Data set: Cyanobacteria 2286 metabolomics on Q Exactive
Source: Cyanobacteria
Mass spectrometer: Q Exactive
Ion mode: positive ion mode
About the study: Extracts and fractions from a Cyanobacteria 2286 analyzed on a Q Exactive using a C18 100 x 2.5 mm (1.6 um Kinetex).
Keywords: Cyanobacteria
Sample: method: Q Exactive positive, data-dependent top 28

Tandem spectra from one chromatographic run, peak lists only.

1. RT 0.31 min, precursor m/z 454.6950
80.9482:100 82.9453:18 82.0989:13 82.1037:10 96.9224:9 82.0916:7 380.7537:6 65.9202:5 51.0503:4

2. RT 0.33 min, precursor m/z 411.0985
245.0514:100 80.9482:88 82.9452:44 185.0298:32 143.0192:26 161.0305:16 82.1075:15 155.0201:13 147.0144:11 96.9221:11

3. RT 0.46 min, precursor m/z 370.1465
370.1482:100 239.0538:13 352.1375:11 82.0050:10 82.0091:7 183.0644:7 182.0788:6 211.0594:5 257.0631:5 65.9725:5

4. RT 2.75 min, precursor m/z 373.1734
373.1761:100 190.0849:36 174.0537:20 188.0693:18 111.9806:10 133.9525:9 74.0433:8 180.0620:7

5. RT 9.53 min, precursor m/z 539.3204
539.3198:100 57.0706:15 239.2379:14 109.0289:14 111.0449:12 85.1017:10 73.0292:10 91.8656:10 81.0704:10 71.0863:9

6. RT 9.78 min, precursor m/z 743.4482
396.2285:100 381.2047:31 273.1468:21 370.2129:13 365.2100:5 355.1907:4 339.1953:4 329.1750:3 436.2621:3 344.1973:2

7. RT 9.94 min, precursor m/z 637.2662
637.2672:100 550.2231:25 546.2278:23 459.2201:7 505.2643:7 431.2273:5 95.8551:3 382.7240:3 127.1085:3 473.3833:3

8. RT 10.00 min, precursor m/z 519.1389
299.0626:100 167.0559:48 91.0576:47 149.0453:24 344.9775:17 281.0515:16 283.0312:16 73.0472:11 415.0381:10 114.0737:9

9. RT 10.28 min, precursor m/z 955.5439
555.1899:100 513.1785:95 627.2090:83 523.1578:56 645.2233:48 572.1927:45 484.1410:22 498.1541:10 609.2009:10 555.2703:8

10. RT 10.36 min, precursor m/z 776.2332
91.0576:100 299.0625:55 355.0710:48 225.0434:31 285.0107:31 359.0291:26 167.0559:23 223.0642:20 114.0737:19 73.0473:19

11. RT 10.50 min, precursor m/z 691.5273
691.5309:100 357.2428:17 206.1292:15 175.1103:14 191.1048:12 91.8715:12 349.3883:7 521.2848:7 286.8500:7

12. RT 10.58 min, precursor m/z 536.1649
299.0627:100 167.0559:44 91.0576:34 281.0516:16 149.0453:13 344.9777:11 283.0316:10 239.0958:10 415.0389:10 359.0305:9

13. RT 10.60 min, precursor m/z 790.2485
91.0576:100 299.0628:67 237.0799:66 355.0706:55 359.0301:35 285.0106:26 371.1025:24 167.0560:23 225.0434:22 73.0473:20

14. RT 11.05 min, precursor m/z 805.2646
237.0799:100 238.0806:41 223.0640:16 91.0575:7 224.0647:5 311.1010:4 225.0446:3 207.0331:3 73.0476:3 181.0720:2

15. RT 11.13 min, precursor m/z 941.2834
91.0576:100 237.0800:35 299.0632:23 355.0731:18 114.0740:18 356.0727:17 73.0474:17 238.0813:17 167.0567:16 357.0702:16

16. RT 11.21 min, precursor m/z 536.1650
299.0622:100 167.0558:48 91.0575:40 149.0450:13 344.9781:13 283.0305:12 281.0512:12 239.0965:10 415.0388:8 73.0475:7

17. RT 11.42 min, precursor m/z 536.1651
299.0621:100 167.0562:62 91.0575:59 344.9778:22 149.0455:21 359.0310:17 281.0518:15 283.0320:11 267.0008:8 225.0434:7
